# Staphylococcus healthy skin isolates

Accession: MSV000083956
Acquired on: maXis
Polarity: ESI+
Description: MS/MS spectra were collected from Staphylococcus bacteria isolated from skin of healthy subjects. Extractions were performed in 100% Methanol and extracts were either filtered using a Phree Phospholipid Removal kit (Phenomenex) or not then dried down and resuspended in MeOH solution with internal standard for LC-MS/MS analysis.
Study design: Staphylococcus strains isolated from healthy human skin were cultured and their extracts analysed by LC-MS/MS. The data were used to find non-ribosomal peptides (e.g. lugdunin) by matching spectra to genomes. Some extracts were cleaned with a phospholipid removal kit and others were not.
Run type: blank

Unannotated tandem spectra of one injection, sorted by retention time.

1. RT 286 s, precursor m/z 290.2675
**top [over 50%]** 290.2665
**mid [5 to 20%]** 122.0834 211.1426 224.9938 242.2564 244.2224 255.2297 263.2055

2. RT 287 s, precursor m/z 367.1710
**top [over 50%]** 367.1720
**mid [5 to 20%]** 109.0981 113.0604 166.0625 207.1458 237.1901 253.2404 294.1369 325.0938 344.0734

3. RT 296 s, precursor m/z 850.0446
**top [over 50%]** 808.0064
**high [20 to 50%]** 850.0444
**mid [5 to 20%]** 563.9844 807.8378 807.9371 808.9954
**low [up to 5%]** 267.9321 319.9312 675.9850 693.8291

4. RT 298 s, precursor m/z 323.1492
**top [over 50%]** 263.1227 323.1454
**high [20 to 50%]** 251.1241 299.0836
**mid [5 to 20%]** 124.0347 143.0722 245.0121 269.1129 272.1927 315.1015

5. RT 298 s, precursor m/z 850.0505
**top [over 50%]** 807.9985
**high [20 to 50%]** 809.0039 850.0470
**mid [5 to 20%]** 238.9487 256.9319 339.9313 563.9684 675.9659 807.8509 807.9218

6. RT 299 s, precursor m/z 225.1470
**top [over 50%]** 225.1465
**high [20 to 50%]** 141.0992 209.0947
**mid [5 to 20%]** 195.9610 197.1267 203.0624

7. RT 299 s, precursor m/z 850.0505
**top [over 50%]** 808.0001 850.0568
**high [20 to 50%]** 809.0149
**mid [5 to 20%]** 317.9239 412.9144 449.9554 563.9701 581.9993 675.9828 807.8916

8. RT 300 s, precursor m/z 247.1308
**top [over 50%]** 247.1297
**mid [5 to 20%]** 178.0687 205.1057 206.0988
**low [up to 5%]** 121.0999 195.0363

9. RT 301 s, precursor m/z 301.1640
**top [over 50%]** 113.0596
**high [20 to 50%]** 277.0507
**mid [5 to 20%]** 114.8637 223.0815 299.0849

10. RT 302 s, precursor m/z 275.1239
**top [over 50%]** 178.8702 251.0999 252.0302 273.1810

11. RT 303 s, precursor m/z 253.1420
**top [over 50%]** 253.1397
**high [20 to 50%]** 225.1521
**mid [5 to 20%]** 193.1253 195.0989 210.1257
**low [up to 5%]** 123.1153 155.9680 193.0665 195.1177 196.1140

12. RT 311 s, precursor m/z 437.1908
**top [over 50%]** 437.1914
**mid [5 to 20%]** 229.0688 303.1231 394.9879
**low [up to 5%]** 254.8988 270.0696 276.1080 318.9500 327.1015 408.1410

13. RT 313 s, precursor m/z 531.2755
**top [over 50%]** 119.0855
**high [20 to 50%]** 531.2748
**mid [5 to 20%]** 120.0900 133.0649 263.1279 397.1982
**low [up to 5%]** 307.1138

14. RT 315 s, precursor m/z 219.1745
**top [over 50%]** 107.0704 177.0452 177.0829 203.1402 212.9927

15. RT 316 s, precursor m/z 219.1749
**top [over 50%]** 219.1728
**mid [5 to 20%]** 184.9817 185.2181
**low [up to 5%]** 202.0753

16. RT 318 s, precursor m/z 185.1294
**top [over 50%]** 185.1276
**high [20 to 50%]** 181.9520
**mid [5 to 20%]** 100.0768 162.0082 163.1193 179.9765 181.1241
**low [up to 5%]** 112.1209

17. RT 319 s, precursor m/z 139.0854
**top [over 50%]** 139.0837
**mid [5 to 20%]** 112.0769 121.0767
**low [up to 5%]** 121.0545

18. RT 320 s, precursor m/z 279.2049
**top [over 50%]** 279.2065
**high [20 to 50%]** 219.1970 247.1707
**mid [5 to 20%]** 173.1447 177.1342 185.1683 197.1286 233.1360 233.1911 277.2291

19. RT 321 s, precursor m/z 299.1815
**top [over 50%]** 162.1243 257.0693 258.0869 281.0551 297.1658
**high [20 to 50%]** 253.1506 277.1069

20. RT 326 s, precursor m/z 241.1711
**top [over 50%]** 86.0684 95.0861 158.9010 181.1284 224.1727 225.1256
**high [20 to 50%]** 226.1412

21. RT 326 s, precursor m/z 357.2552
**top [over 50%]** 301.1866
**high [20 to 50%]** 185.1226 302.1839 314.2938 328.2420 332.3015 339.2504 355.2856
**mid [5 to 20%]** 331.3044 331.9531

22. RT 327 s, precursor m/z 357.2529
**top [over 50%]** 357.2493
**mid [5 to 20%]** 155.1007 169.0643 227.1119 241.1655 245.1027 271.1935 301.1138 332.3065 355.2716

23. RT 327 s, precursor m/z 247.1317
**top [over 50%]** 247.1288
**mid [5 to 20%]** 243.0073 245.1238

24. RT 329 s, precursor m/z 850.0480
**top [over 50%]** 808.0004
**high [20 to 50%]** 675.9716 809.0012 850.0452
**mid [5 to 20%]** 245.9236 249.9056 319.9343 451.9516 523.9675 695.9698

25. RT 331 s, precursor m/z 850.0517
**top [over 50%]** 808.0012
**high [20 to 50%]** 850.0547
**mid [5 to 20%]** 194.8242 254.9649 391.9302 471.9424 664.3015 675.9725 808.9057 809.0139

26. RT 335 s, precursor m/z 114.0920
**top [over 50%]** 114.0938
**mid [5 to 20%]** 108.9484

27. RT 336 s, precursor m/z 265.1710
**top [over 50%]** 265.1687
**mid [5 to 20%]** 123.0886 187.1098 236.1332 249.1036 249.2809
**low [up to 5%]** 174.1097

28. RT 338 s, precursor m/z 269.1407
**top [over 50%]** 237.1122 269.1385
**high [20 to 50%]** 191.1136 209.1121
**mid [5 to 20%]** 197.1048 219.1055 229.2157 264.0003

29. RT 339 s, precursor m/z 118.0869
**top [over 50%]** 118.0875
**mid [5 to 20%]** 117.4314 118.0380 118.1511

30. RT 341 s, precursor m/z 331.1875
**top [over 50%]** 331.1888
**high [20 to 50%]** 276.1592
**mid [5 to 20%]** 163.1467
**low [up to 5%]** 227.2534 244.1463 277.1590 284.2906 308.2219 313.1109 324.0979

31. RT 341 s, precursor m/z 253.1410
**top [over 50%]** 165.0561 197.0842
**high [20 to 50%]** 221.1190
**mid [5 to 20%]** 141.0182 197.0437 207.0501 221.0698 253.1406

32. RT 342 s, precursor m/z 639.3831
**top [over 50%]** 331.1907
**high [20 to 50%]** 332.1854
**mid [5 to 20%]** 113.0633 193.1365 214.1204 231.1062 331.0740 443.0874 460.2100 616.0853

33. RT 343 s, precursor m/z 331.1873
**top [over 50%]** 331.1851
**mid [5 to 20%]** 103.0389 193.1819 219.1180 257.2314 279.2389 286.1138 306.0469 307.1056
**low [up to 5%]** 195.1153

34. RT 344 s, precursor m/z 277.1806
**top [over 50%]** 165.0564 221.1182
**high [20 to 50%]** 166.0871 175.1094 191.0816 193.1224
**mid [5 to 20%]** 160.0176 258.1528 259.0735 261.1847

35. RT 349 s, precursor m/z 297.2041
**top [over 50%]** 98.0718 257.2489 271.9400 279.2305
**high [20 to 50%]** 97.1004 159.1188

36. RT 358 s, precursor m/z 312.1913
**top [over 50%]** 271.1682
**mid [5 to 20%]** 80.9407 169.0847 177.1586 250.1946 271.1350 272.1711 289.1463 289.1862 293.0632

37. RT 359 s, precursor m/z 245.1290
**top [over 50%]** 245.1330
**mid [5 to 20%]** 96.0934 120.0807 172.1231 197.1289

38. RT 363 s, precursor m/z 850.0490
**top [over 50%]** 808.0050 850.0460
**high [20 to 50%]** 809.0140
**mid [5 to 20%]** 245.9364 350.9804 359.9466 431.9416 460.9215 543.9420 812.0813

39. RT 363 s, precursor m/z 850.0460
**top [over 50%]** 808.0097
**high [20 to 50%]** 675.9793 809.0146
**mid [5 to 20%]** 200.8260 230.9255 359.9595 431.9488 451.9458 460.9836 694.0063

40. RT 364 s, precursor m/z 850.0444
**top [over 50%]** 808.0026 850.0491
**mid [5 to 20%]** 231.0874 359.9392 368.9887 451.9725 584.0004 741.0346 809.0154 809.9984

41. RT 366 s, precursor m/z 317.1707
**top [over 50%]** 315.1575
**mid [5 to 20%]** 167.1419 171.1132 179.0997 262.1371 276.0912 277.0644 277.1888 283.1669 294.0516

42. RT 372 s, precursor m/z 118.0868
**top [over 50%]** 118.0860
**mid [5 to 20%]** 117.1018 118.0644

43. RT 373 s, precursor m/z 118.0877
**top [over 50%]** 118.0876
**mid [5 to 20%]** 118.0700
**low [up to 5%]** 118.2580

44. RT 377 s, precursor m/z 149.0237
**top [over 50%]** 149.0225
**mid [5 to 20%]** 121.0248

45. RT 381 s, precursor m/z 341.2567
**top [over 50%]** 341.2554
**mid [5 to 20%]** 256.1587 285.1991 286.2007 301.1380 311.2095
**low [up to 5%]** 103.0319 229.1049 319.0548 325.1992

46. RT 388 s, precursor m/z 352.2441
**top [over 50%]** 181.0851
**high [20 to 50%]** 149.0609 237.1442
**mid [5 to 20%]** 95.0207 107.0549 145.1005 150.0535 182.0829 309.0792 315.2045

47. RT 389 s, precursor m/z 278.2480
**top [over 50%]** 278.2449
**high [20 to 50%]** 95.0886 121.1023 149.0192 205.0705 221.1155 243.1636 261.2260
**mid [5 to 20%]** 170.1375 182.1491

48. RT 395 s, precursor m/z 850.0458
**top [over 50%]** 807.9954
**high [20 to 50%]** 675.9750 850.0550
**mid [5 to 20%]** 228.1337 258.8171 261.9772 543.9666 564.9437 591.9683 808.9958

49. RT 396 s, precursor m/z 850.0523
**top [over 50%]** 807.9846
**high [20 to 50%]** 850.0466
**mid [5 to 20%]** 431.9568 474.0791 675.8829 675.9661 792.8307 808.8566 808.9648 808.9960

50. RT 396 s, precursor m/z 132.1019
**top [over 50%]** 132.1045
**mid [5 to 20%]** 86.0962

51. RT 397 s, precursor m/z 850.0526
**top [over 50%]** 808.0015
**high [20 to 50%]** 675.9833
**mid [5 to 20%]** 248.9100 379.0163 391.9522 543.9512 655.9742 807.8811 808.9761 809.0176

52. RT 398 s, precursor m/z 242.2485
**top [over 50%]** 242.2502
**mid [5 to 20%]** 85.1026 112.9593 181.0696 225.2179
**low [up to 5%]** 225.1175 239.0565

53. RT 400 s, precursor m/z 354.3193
**top [over 50%]** 331.3027
**high [20 to 50%]** 131.0903 142.9536 158.9189 163.1434 192.1418 212.1479 239.0848 332.3091 337.3376

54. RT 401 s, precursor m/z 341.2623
**top [over 50%]** 341.2636
**mid [5 to 20%]** 117.0686 176.0724 177.1665 209.0838 294.2844 323.2932 325.2322 326.2140 339.2420

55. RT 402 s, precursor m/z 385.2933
**top [over 50%]** 385.2985
**mid [5 to 20%]** 177.0034 207.1041 241.0558 249.1580 253.0163 354.9119 380.0016 383.2703
**low [up to 5%]** 254.8191

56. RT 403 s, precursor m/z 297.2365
**top [over 50%]** 297.2382
**high [20 to 50%]** 199.0979 249.1737 256.9945 261.0448 278.2482
**mid [5 to 20%]** 257.2438

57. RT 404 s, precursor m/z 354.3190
**top [over 50%]** 331.3041 332.3007 354.3163
**high [20 to 50%]** 99.0588 117.0702 129.0742 155.1753 185.1503 211.1186 314.2917

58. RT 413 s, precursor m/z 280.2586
**top [over 50%]** 95.0791 110.1018 123.0803 123.1207 135.1133 137.1353 149.0173 182.1547 245.2285 263.2130

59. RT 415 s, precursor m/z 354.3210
**top [over 50%]** 313.2968 331.3054
**high [20 to 50%]** 97.0999 200.9957 281.0779 303.2487 330.0575 333.2794 335.3467 338.3771

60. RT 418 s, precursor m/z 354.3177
**top [over 50%]** 331.3024 332.3064 354.3154
**high [20 to 50%]** 230.1048 236.0008 244.0674 307.0785 331.2609
**mid [5 to 20%]** 294.8561 330.3190

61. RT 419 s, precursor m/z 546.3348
**top [over 50%]** 375.1720 487.2975
**high [20 to 50%]** 263.0514 319.1076 376.1756 431.2365
**mid [5 to 20%]** 238.9548 375.1267 488.3007 543.3722

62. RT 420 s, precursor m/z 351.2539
**top [over 50%]** 351.2498
**high [20 to 50%]** 303.1543 349.2690
**mid [5 to 20%]** 183.1402 195.1048 234.9998 253.1469 313.2951 331.3199 335.2874

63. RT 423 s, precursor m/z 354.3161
**top [over 50%]** 331.3054
**high [20 to 50%]** 117.0694 313.2823
**mid [5 to 20%]** 185.1772 204.1747 253.2566 261.2139 295.2497 349.3115 352.1576

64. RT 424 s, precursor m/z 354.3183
**top [over 50%]** 331.2995 354.3194
**high [20 to 50%]** 243.1980 313.2833 331.2669 332.3064
**mid [5 to 20%]** 261.2012 318.2854 333.3062 349.3188

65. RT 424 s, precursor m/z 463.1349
**top [over 50%]** 223.0620 297.0818 299.0620
**high [20 to 50%]** 167.0551 225.0421 281.0533 298.0806 355.0810 371.0942 372.1066

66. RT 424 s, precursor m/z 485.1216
**top [over 50%]** 209.1816 262.9586 263.0255 284.0365 303.0474 374.1198 375.1672 431.2340 483.2449 483.3626

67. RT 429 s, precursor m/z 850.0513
**top [over 50%]** 807.9994
**mid [5 to 20%]** 164.9663 216.9616 348.9731 431.9403 519.2753 594.0025 675.9832 676.9911 809.0010

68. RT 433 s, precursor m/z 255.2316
**top [over 50%]** 145.1223 145.9659 188.9973 199.1630 201.1871 220.0804 255.2280

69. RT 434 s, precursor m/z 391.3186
**top [over 50%]** 239.2341 313.2748 331.2802
**high [20 to 50%]** 240.2421
**mid [5 to 20%]** 95.0826 149.0198 257.2491 314.2445 314.2749 332.2763

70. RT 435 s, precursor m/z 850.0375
**top [over 50%]** 807.9896
**high [20 to 50%]** 319.9309 808.9946
**mid [5 to 20%]** 245.9343 248.9297 250.9036 258.9692 359.9547 675.9492 807.9122

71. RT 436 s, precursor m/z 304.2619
**top [over 50%]** 261.9725
**high [20 to 50%]** 302.3327

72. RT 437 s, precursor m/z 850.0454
**top [over 50%]** 807.9894
**high [20 to 50%]** 675.9802 850.0560
**mid [5 to 20%]** 431.9382 471.9563 543.9627 544.9725 563.9654 807.8292 809.0071

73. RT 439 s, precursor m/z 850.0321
**top [over 50%]** 807.9990
**high [20 to 50%]** 807.9133
**mid [5 to 20%]** 328.9680 543.9728 666.1796 675.9684 676.9711 807.7885 809.0099 810.0258

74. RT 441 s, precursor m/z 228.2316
**top [over 50%]** 181.0952
**high [20 to 50%]** 141.1020 154.0558 209.8721
**mid [5 to 20%]** 208.1620 212.1788

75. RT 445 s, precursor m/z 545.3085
**top [over 50%]** 267.1242 323.1851
**high [20 to 50%]** 163.1153 433.1813
**mid [5 to 20%]** 205.1266 267.0886 324.1863 416.1652 471.2397 527.2979

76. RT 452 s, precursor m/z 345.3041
**top [over 50%]** 253.2544 327.2895
**high [20 to 50%]** 95.0867
**mid [5 to 20%]** 96.0894 109.0998 123.1170 235.2426 271.2569 327.2392 328.2983

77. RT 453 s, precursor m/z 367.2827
**top [over 50%]** 367.2829
**mid [5 to 20%]** 261.1447

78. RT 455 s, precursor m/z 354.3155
**top [over 50%]** 331.3045
**high [20 to 50%]** 313.2940 354.3158
**mid [5 to 20%]** 77.0036 97.0937 293.1052 315.1611 331.1790 332.3130 333.3077

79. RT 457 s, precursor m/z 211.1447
**top [over 50%]** 211.1472
**mid [5 to 20%]** 86.1007 98.0591 99.0664 183.1405
**low [up to 5%]** 86.0558 182.9075

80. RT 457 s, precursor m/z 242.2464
**top [over 50%]** 95.0868 242.2436
**high [20 to 50%]** 100.0673 109.1064
**mid [5 to 20%]** 81.0691 98.0749 107.0813 109.0678 209.1771 226.1852

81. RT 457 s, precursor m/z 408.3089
**top [over 50%]** 236.1640 250.1772
**high [20 to 50%]** 221.1798 266.1698 362.2972
**mid [5 to 20%]** 101.0570 220.1656 237.1655 251.1678 406.2721

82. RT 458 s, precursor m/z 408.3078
**top [over 50%]** 236.1619 250.1786
**high [20 to 50%]** 266.1725
**mid [5 to 20%]** 178.1194 206.1480 221.1748 222.1796 251.1809 364.3113 406.2924

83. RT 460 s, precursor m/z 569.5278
**top [over 50%]** 147.0804 180.0259 189.1126 202.9664 235.1050 303.2242 354.2614 391.2207 530.3188 567.3731

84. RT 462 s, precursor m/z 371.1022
**top [over 50%]** 268.9798 355.0508 355.0803 356.0718 371.1032
**high [20 to 50%]** 165.1630 174.1154 285.0122 299.0632 357.0771

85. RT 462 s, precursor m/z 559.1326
**top [over 50%]** 559.1404
**high [20 to 50%]** 357.0711
**mid [5 to 20%]** 175.0236 221.1155 223.0731 287.0224 311.7646 351.2756 371.0857 459.3571

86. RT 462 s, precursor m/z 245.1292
**top [over 50%]** 111.0816
**high [20 to 50%]** 86.0626 96.0913 97.0657 97.1034 121.0921 124.0690 163.1474 226.1841 227.1752

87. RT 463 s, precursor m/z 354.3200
**top [over 50%]** 331.3082 354.3236
**high [20 to 50%]** 313.2877
**mid [5 to 20%]** 77.0034 155.0153 203.1431 245.2338 293.2904 332.2447 349.2826

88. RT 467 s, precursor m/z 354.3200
**top [over 50%]** 331.3022 354.3159
**high [20 to 50%]** 313.3007
**mid [5 to 20%]** 85.0985 131.0966 147.0956 158.9603 285.2318 332.3049 349.2651

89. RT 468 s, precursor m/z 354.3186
**top [over 50%]** 331.3048 354.3144
**high [20 to 50%]** 295.2870
**mid [5 to 20%]** 113.0791 117.0758 171.1379 198.8940 313.2643 332.2813 333.2984

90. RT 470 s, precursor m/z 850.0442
**top [over 50%]** 808.0020
**high [20 to 50%]** 809.0123 850.0399
**mid [5 to 20%]** 320.9178 360.9206 635.9796 655.9617 675.9723 809.9874
**low [up to 5%]** 183.9471

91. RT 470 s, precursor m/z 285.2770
**top [over 50%]** 285.2731
**mid [5 to 20%]** 117.0798 229.2149

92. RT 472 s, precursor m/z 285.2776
**top [over 50%]** 111.1158 125.1033
**mid [5 to 20%]** 88.0637

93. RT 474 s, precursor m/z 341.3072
**top [over 50%]** 111.0842 267.2392 285.2761 296.8763 339.2866
**high [20 to 50%]** 96.0857 338.1639

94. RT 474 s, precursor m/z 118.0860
**top [over 50%]** 118.0872
**high [20 to 50%]** 118.0602

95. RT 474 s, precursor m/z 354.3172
**top [over 50%]** 331.3018
**high [20 to 50%]** 332.3146 349.3220
**mid [5 to 20%]** 117.0690 129.1084 165.0883 313.2908 331.2241 331.2457 350.3089

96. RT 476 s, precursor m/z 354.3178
**top [over 50%]** 331.2987 354.3142
**high [20 to 50%]** 91.0492 332.3176 333.3002
**mid [5 to 20%]** 75.0274 121.0623 147.0841 271.2464 314.2979

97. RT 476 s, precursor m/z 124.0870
**top [over 50%]** 124.0867
**mid [5 to 20%]** 97.0296

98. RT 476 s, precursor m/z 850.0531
**top [over 50%]** 807.9959 850.0443
**high [20 to 50%]** 245.9413 809.0096
**mid [5 to 20%]** 227.9228 289.9540 523.8947 543.9815 677.3802 807.8876

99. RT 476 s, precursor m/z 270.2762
**top [over 50%]** 89.0593 97.1017 109.0776 172.1412 191.1553 201.2121 206.1995 223.2048 267.2721 268.2512

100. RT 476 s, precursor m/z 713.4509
**top [over 50%]** 259.1680 323.1456 379.2075 489.2111 545.2781 601.3335
**high [20 to 50%]** 163.1121 381.2951 415.1794 471.2046

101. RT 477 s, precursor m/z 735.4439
**top [over 50%]** 381.2939 735.4445
**mid [5 to 20%]** 732.5056 733.4301
**low [up to 5%]** 157.0939 219.1733 323.1458 324.1559 565.5109 566.5042

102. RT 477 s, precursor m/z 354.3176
**top [over 50%]** 331.3045 354.3148
**high [20 to 50%]** 313.2905 332.2884
**mid [5 to 20%]** 97.0937 100.0667 117.0693 118.0736 147.0860 253.2150

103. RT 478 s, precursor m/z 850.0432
**top [over 50%]** 808.0088 850.0515
**high [20 to 50%]** 809.0085
**mid [5 to 20%]** 164.0293 216.9528 248.9158 317.9334 489.3929 543.9525 675.9728

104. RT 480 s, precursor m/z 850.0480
**top [over 50%]** 808.0057
**high [20 to 50%]** 563.9516
**mid [5 to 20%]** 299.9343 319.9302 391.9303 452.9540 675.9698 807.9464 808.3931 809.0092

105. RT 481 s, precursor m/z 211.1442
**top [over 50%]** 164.8423 183.1499 191.0959
**high [20 to 50%]** 165.0991 175.1436

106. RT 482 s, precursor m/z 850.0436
**top [over 50%]** 808.0037
**high [20 to 50%]** 850.0410
**mid [5 to 20%]** 266.9435 317.9240 543.9703 583.9780 675.9968 807.8945 808.9137 808.9987

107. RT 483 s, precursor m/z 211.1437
**top [over 50%]** 211.1407
**mid [5 to 20%]** 98.0634 138.1257 167.1551 183.1526

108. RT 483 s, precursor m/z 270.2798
**top [over 50%]** 270.2766
**mid [5 to 20%]** 190.0129

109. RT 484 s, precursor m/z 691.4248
**top [over 50%]** 691.4169
**mid [5 to 20%]** 174.0805 195.0455 218.0768 279.1210 281.1300 300.8102 336.2011 445.1870 558.3176

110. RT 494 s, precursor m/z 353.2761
**top [over 50%]** 98.1046 155.1411 217.1543 331.2295 331.3020
**high [20 to 50%]** 231.1407 295.1810 318.2056 332.3027 333.3042

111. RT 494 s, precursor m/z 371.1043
**top [over 50%]** 355.0723
**high [20 to 50%]** 162.9112 166.1005 284.9976 299.0608 310.3033 356.0753 369.3154
**mid [5 to 20%]** 325.1660 337.2676

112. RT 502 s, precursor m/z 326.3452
**top [over 50%]** 326.3409
**mid [5 to 20%]** 184.8915 214.2048 228.9623 262.9094 267.2628 269.1500 271.1849 285.2770
**low [up to 5%]** 285.0834

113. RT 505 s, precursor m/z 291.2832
**top [over 50%]** 291.2803
**mid [5 to 20%]** 107.0741 123.0869 175.1501
**low [up to 5%]** 149.0153

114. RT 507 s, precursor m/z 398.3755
**top [over 50%]** 338.3403
**high [20 to 50%]** 339.3459
**mid [5 to 20%]** 100.1132 139.1020 321.3113
**low [up to 5%]** 135.1155 137.1315 195.1803 235.2640 256.0896

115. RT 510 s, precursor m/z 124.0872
**top [over 50%]** 124.0852
**high [20 to 50%]** 123.0782 123.9631
**mid [5 to 20%]** 124.1186

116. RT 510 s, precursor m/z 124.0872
**top [over 50%]** 124.0897
**mid [5 to 20%]** 99.9695

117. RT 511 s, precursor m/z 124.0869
**top [over 50%]** 124.0850
**high [20 to 50%]** 124.0654
**mid [5 to 20%]** 123.0850
**low [up to 5%]** 124.5164

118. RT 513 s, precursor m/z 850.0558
**top [over 50%]** 808.0020 850.0460
**high [20 to 50%]** 809.0291
**mid [5 to 20%]** 267.0648 315.1582 431.9532 436.9475 583.9736 675.9674 808.9799
